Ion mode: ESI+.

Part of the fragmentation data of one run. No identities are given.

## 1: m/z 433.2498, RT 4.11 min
> 70 % at m/z 227.1281; 245.1380.
30–70 % at m/z 415.2345.
10–30 % at m/z 97.0999; 125.0963; 171.1035; 189.1120; 397.2241; 416.2284; 431.2495.

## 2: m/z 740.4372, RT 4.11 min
> 70 % at m/z 184.0736.
30–70 % at m/z 740.4353.
10–30 % at m/z 185.0780.
≤ 10 % at m/z 86.0915; 307.1476; 471.1928; 582.3045; 639.8683; 737.4233; 738.4247.

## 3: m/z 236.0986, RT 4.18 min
> 70 % at m/z 236.0993.
30–70 % at m/z 227.0579.
10–30 % at m/z 125.0692; 126.0974; 163.0607; 177.0972; 178.0972; 209.0414; 225.1062.
≤ 10 % at m/z 107.0884.

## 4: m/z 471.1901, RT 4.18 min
> 70 % at m/z 471.1880.
10–30 % at m/z 227.0633; 227.1295; 245.0689; 247.0749; 301.1004; 455.2322; 469.2680.
≤ 10 % at m/z 101.0585; 263.0784.

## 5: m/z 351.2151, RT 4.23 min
> 70 % at m/z 351.2129.
10–30 % at m/z 349.1956.
≤ 10 % at m/z 107.0478; 153.0948; 173.1292; 189.1172; 194.0934; 194.1129; 258.9759; 330.1744.

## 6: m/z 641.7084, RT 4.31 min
> 70 % at m/z 89.0572; 124.0791; 133.0847; 177.1119.
30–70 % at m/z 102.0651; 146.0920; 168.1058; 221.1373.
10–30 % at m/z 155.0987; 166.0889.

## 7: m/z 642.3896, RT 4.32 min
> 70 % at m/z 89.0578; 133.0846.
30–70 % at m/z 102.0666; 146.0930; 177.1105; 221.1397.
10–30 % at m/z 87.0424; 124.0821; 168.1068; 199.1267.

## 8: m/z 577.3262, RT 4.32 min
> 70 % at m/z 577.3281.
30–70 % at m/z 133.0833; 177.1106; 575.3222.
10–30 % at m/z 89.0595; 168.1061; 221.1357; 351.2212; 377.2286; 559.3016.

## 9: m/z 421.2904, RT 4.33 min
> 70 % at m/z 419.2374; 419.2758; 421.2878.
30–70 % at m/z 361.2360.
10–30 % at m/z 403.2779.
≤ 10 % at m/z 125.0556; 203.1145; 211.0936; 404.2816; 411.7686.

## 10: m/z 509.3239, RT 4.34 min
> 70 % at m/z 509.3195.
10–30 % at m/z 89.0586; 146.0921; 177.1106; 275.1599; 290.1339; 506.3359; 507.2515; 507.2992; 507.3583.

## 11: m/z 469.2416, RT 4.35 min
> 70 % at m/z 469.2450.
10–30 % at m/z 89.0568; 93.0674; 155.1073; 466.2516; 467.2276; 467.2594; 467.3060.
≤ 10 % at m/z 145.1022; 295.2253.

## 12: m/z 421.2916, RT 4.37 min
> 70 % at m/z 421.2923.
30–70 % at m/z 419.2398; 419.2741.
≤ 10 % at m/z 123.0401; 177.0959; 179.1074; 263.1643; 403.2249; 403.2825; 406.2601.

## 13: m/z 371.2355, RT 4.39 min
> 70 % at m/z 371.2402.
≤ 10 % at m/z 125.0925; 140.0835; 185.1096; 219.1027; 274.9178; 304.1239; 329.2009; 353.2603; 358.6985.

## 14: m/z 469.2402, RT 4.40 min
> 70 % at m/z 469.2400.
10–30 % at m/z 466.2362; 467.2527; 467.2909.
≤ 10 % at m/z 97.0272; 133.0969; 149.0595; 155.1134; 209.1247; 417.2594.

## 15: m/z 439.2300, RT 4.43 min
> 70 % at m/z 439.2318.
10–30 % at m/z 436.2785; 437.2768.
≤ 10 % at m/z 99.0798; 133.0842; 155.1077; 165.1277; 209.1183; 425.2649; 437.2139.

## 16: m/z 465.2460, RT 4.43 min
> 70 % at m/z 465.2457.
10–30 % at m/z 463.2653; 463.2971.
≤ 10 % at m/z 127.0781; 151.1100; 238.0795; 279.1606; 359.2013; 429.2450; 463.2137.

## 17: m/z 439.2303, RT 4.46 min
> 70 % at m/z 439.2264.
30–70 % at m/z 436.2750.
10–30 % at m/z 437.2792.
≤ 10 % at m/z 184.0752; 211.0935; 233.1455; 285.0873; 307.1763; 325.1652; 372.8426.

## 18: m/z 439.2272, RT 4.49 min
> 70 % at m/z 439.2290.
10–30 % at m/z 436.2756; 437.2477; 437.2847.
≤ 10 % at m/z 135.1137; 151.1064; 153.0957; 156.0097; 294.1284; 419.2419.

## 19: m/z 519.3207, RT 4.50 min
> 70 % at m/z 517.3114.
30–70 % at m/z 517.2766.
10–30 % at m/z 125.0602; 145.1022; 175.1095; 189.1112; 195.1020; 501.3053; 502.3039; 516.2612.

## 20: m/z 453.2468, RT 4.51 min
> 70 % at m/z 453.2417.
30–70 % at m/z 451.2635.
10–30 % at m/z 193.1222; 211.1255; 233.1543; 285.0281; 375.2530; 426.7101; 451.2007; 451.3155.

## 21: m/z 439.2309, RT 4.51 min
> 70 % at m/z 439.2298.
10–30 % at m/z 436.2742; 437.2526.
≤ 10 % at m/z 109.0623; 141.0581; 211.0931; 216.0816; 329.2089; 423.2822; 437.1490.

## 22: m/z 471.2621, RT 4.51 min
> 70 % at m/z 227.1262; 245.1369; 453.2485.
30–70 % at m/z 283.1540.
10–30 % at m/z 171.1009; 202.1667; 209.1182; 229.1373; 454.2425; 469.2195.

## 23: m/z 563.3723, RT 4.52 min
> 70 % at m/z 563.3682.
30–70 % at m/z 561.3418.
≤ 10 % at m/z 89.0574; 204.0823; 227.1253; 279.1668; 369.1878; 421.2605; 447.2672; 560.3291.

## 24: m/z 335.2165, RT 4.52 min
> 70 % at m/z 335.2188.
10–30 % at m/z 333.1970.
≤ 10 % at m/z 83.0468; 105.0699; 137.0577; 161.1405; 175.0868; 198.1102; 247.1117; 279.2332.

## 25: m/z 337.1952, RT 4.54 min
> 70 % at m/z 335.2196.
10–30 % at m/z 179.1071; 224.1272; 335.1850.
≤ 10 % at m/z 99.0776; 133.0925; 163.0153; 173.1244; 317.2073; 317.2667.

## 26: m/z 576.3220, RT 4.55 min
> 70 % at m/z 124.0797; 277.1725; 463.2741; 573.3016; 573.3445; 574.3270; 576.3290.
30–70 % at m/z 125.0939; 275.1712; 461.2617.

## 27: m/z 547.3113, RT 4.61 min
> 70 % at m/z 227.1284; 529.2960; 545.3428.
30–70 % at m/z 157.0850; 245.1369; 341.1951; 355.2103; 359.2091; 387.2199; 511.2899.

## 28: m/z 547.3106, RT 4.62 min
> 70 % at m/z 227.1278; 529.3051; 545.3494; 547.3087.
30–70 % at m/z 171.1003; 341.2009; 359.2018; 369.2223; 387.2060; 387.2384.

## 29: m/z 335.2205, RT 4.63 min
> 70 % at m/z 335.2185.
10–30 % at m/z 333.2071.
≤ 10 % at m/z 93.0666; 111.0764; 121.0630; 135.1129; 201.1631; 210.1115; 223.0922; 311.0959.

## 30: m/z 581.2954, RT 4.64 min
> 70 % at m/z 579.3484.
30–70 % at m/z 581.2943.
10–30 % at m/z 89.0577; 363.2206; 437.2526; 463.2710; 578.3362.
≤ 10 % at m/z 227.1285; 379.2133; 395.2111.

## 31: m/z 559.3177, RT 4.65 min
> 70 % at m/z 173.1307; 227.1633; 521.3514; 539.3571; 557.3160.
30–70 % at m/z 85.0639; 123.0792; 127.1075; 347.2037; 363.2209.

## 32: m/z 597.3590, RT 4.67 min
> 70 % at m/z 597.3575.
30–70 % at m/z 595.3393.
10–30 % at m/z 89.0579; 594.3220; 594.3660.
≤ 10 % at m/z 153.0927; 183.1354; 191.1417; 354.2391; 437.2487.

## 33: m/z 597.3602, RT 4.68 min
> 70 % at m/z 597.3578.
30–70 % at m/z 595.3433.
10–30 % at m/z 83.0471; 133.0865; 171.0989; 189.1097; 353.1933; 594.3383; 595.3104; 595.3792.

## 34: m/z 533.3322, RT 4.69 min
> 70 % at m/z 373.2235; 515.3181.
30–70 % at m/z 345.2308; 387.2363; 516.3223; 531.3001; 531.3671.
10–30 % at m/z 171.0980; 245.1393; 355.2083.

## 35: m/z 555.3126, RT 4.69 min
> 70 % at m/z 555.3152.
10–30 % at m/z 395.2014.
≤ 10 % at m/z 133.0833; 146.1062; 245.1381; 409.2228; 539.3602; 552.3121; 553.2592; 553.3009.

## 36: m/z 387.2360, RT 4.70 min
> 70 % at m/z 387.2373.
10–30 % at m/z 269.2003; 385.2216.
≤ 10 % at m/z 134.9998; 147.0817; 167.0905; 189.1625; 265.1237; 343.0280; 345.2025.

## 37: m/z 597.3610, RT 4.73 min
> 70 % at m/z 597.3589.
10–30 % at m/z 594.3401; 595.3392.
≤ 10 % at m/z 89.0569; 133.0835; 155.1040; 227.1272; 409.1873; 579.3531; 594.2972.

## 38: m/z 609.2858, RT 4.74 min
> 70 % at m/z 609.2900.
10–30 % at m/z 153.1247; 173.0956; 227.0666; 363.2174; 407.1967; 606.3297; 606.3938; 607.3251; 607.3864.

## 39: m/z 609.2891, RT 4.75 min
> 70 % at m/z 609.2891.
10–30 % at m/z 606.3365; 606.3721; 607.3195; 607.3862.
≤ 10 % at m/z 133.0841; 177.1132; 182.1258; 351.1725; 437.2465.

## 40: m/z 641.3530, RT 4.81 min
> 70 % at m/z 641.3517.
10–30 % at m/z 133.0843; 177.1160; 213.1149; 221.1335; 439.2377; 513.2885; 587.3585; 637.8831; 639.3674.

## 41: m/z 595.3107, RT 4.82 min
> 70 % at m/z 595.3146.
30–70 % at m/z 593.3286.
10–30 % at m/z 117.0894; 592.4071.
≤ 10 % at m/z 80.0519; 107.0829; 175.1331; 409.2135; 592.3124; 593.4020.

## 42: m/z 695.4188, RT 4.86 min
> 70 % at m/z 695.4161.
10–30 % at m/z 184.0770; 191.1261; 692.3975; 693.3479; 693.4078.
≤ 10 % at m/z 151.1174; 363.2167; 380.1182; 693.4600.

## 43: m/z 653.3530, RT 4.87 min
> 70 % at m/z 653.3527.
30–70 % at m/z 89.0589; 651.3663.
10–30 % at m/z 80.0512; 177.1129; 184.0715; 191.1242; 227.1237; 650.2803; 650.3736.

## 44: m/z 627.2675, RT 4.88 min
> 70 % at m/z 624.0352; 627.2726.
30–70 % at m/z 227.0611; 227.1289; 625.3464.
10–30 % at m/z 125.0949; 235.1543; 245.0712; 439.1612; 625.0254.

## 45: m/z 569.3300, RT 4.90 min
> 70 % at m/z 569.3260.
10–30 % at m/z 409.2216; 566.3430; 567.3139; 567.3395.
≤ 10 % at m/z 124.0838; 125.0939; 209.1577; 245.1438; 411.2401.

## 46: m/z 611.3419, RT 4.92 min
> 70 % at m/z 89.0558; 609.3441.
30–70 % at m/z 109.0991; 125.0945; 148.0785; 177.1098; 318.2104; 437.2182.
10–30 % at m/z 133.0868; 378.1674.

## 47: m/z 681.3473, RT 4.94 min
> 70 % at m/z 681.3509.
30–70 % at m/z 679.4094; 679.4589.
10–30 % at m/z 133.0859; 177.1109; 227.1263; 343.1769; 678.3677; 679.3355; 679.3523.

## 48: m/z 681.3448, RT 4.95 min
> 70 % at m/z 681.3455.
30–70 % at m/z 679.4638.
10–30 % at m/z 133.0838; 143.1080; 164.0787; 219.1305; 371.2325; 679.2903; 679.3251; 679.3831.

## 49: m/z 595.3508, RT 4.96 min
> 70 % at m/z 595.3429.
10–30 % at m/z 125.0955; 227.1292; 387.2335; 409.2220; 557.3289; 593.3240; 593.3674.
≤ 10 % at m/z 177.1125; 437.2145.

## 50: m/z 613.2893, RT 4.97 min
> 70 % at m/z 613.2932.
30–70 % at m/z 425.1850.
10–30 % at m/z 156.1001; 225.0441; 227.0587; 245.0642; 611.3218.
≤ 10 % at m/z 453.1789; 579.3386; 610.3267.

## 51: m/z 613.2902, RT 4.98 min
> 70 % at m/z 613.2896.
30–70 % at m/z 425.1821; 611.3405.
10–30 % at m/z 227.0535; 227.1272; 245.0701; 415.2310; 427.2174; 454.1846; 471.1865.

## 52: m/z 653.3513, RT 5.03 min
> 70 % at m/z 653.3488.
10–30 % at m/z 151.0736; 235.1437; 337.2270; 651.3445.
≤ 10 % at m/z 89.0553; 323.1986; 387.2385; 465.2375; 650.3683.

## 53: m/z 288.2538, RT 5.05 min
> 70 % at m/z 106.0834; 288.2509.
30–70 % at m/z 88.0751.
10–30 % at m/z 205.1950; 227.2004; 231.1271; 270.2412; 271.2428.
≤ 10 % at m/z 149.1269; 268.2476.

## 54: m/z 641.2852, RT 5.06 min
> 70 % at m/z 641.2862.
30–70 % at m/z 453.1777.
10–30 % at m/z 227.0570; 245.0698; 639.3388.
≤ 10 % at m/z 209.0496; 227.1316; 454.1800; 471.1921; 638.3741.

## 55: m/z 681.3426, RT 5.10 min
> 70 % at m/z 679.4607.
30–70 % at m/z 681.3450.
10–30 % at m/z 493.2396.
≤ 10 % at m/z 173.0989; 227.1411; 267.1183; 437.2150; 664.3492; 678.3903; 679.3382.

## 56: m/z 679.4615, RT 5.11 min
> 70 % at m/z 679.4592.
10–30 % at m/z 677.3972.
≤ 10 % at m/z 89.0581; 437.2257; 493.2353; 495.2376; 676.3893; 677.3172; 677.3416; 677.4394.

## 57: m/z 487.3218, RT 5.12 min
> 70 % at m/z 487.3240.
≤ 10 % at m/z 125.0902; 159.1180; 192.1127; 193.1195; 215.1765; 287.0841; 471.3437; 485.2878; 485.3265.

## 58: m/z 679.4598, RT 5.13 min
> 70 % at m/z 679.4586.
≤ 10 % at m/z 133.0843; 184.0717; 349.1726; 453.2460; 473.2469; 493.2430; 677.3118; 677.3497; 677.4007.

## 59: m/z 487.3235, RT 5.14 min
> 70 % at m/z 487.3234.
≤ 10 % at m/z 125.0590; 184.0720; 303.1342; 322.1776; 445.2781; 451.3083; 471.3497; 485.2468; 485.3042.

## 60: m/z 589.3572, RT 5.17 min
> 70 % at m/z 387.2371; 401.2507; 571.3468; 587.3273.
30–70 % at m/z 171.1024; 227.1261; 383.2402; 553.3441; 572.3513; 587.3703.
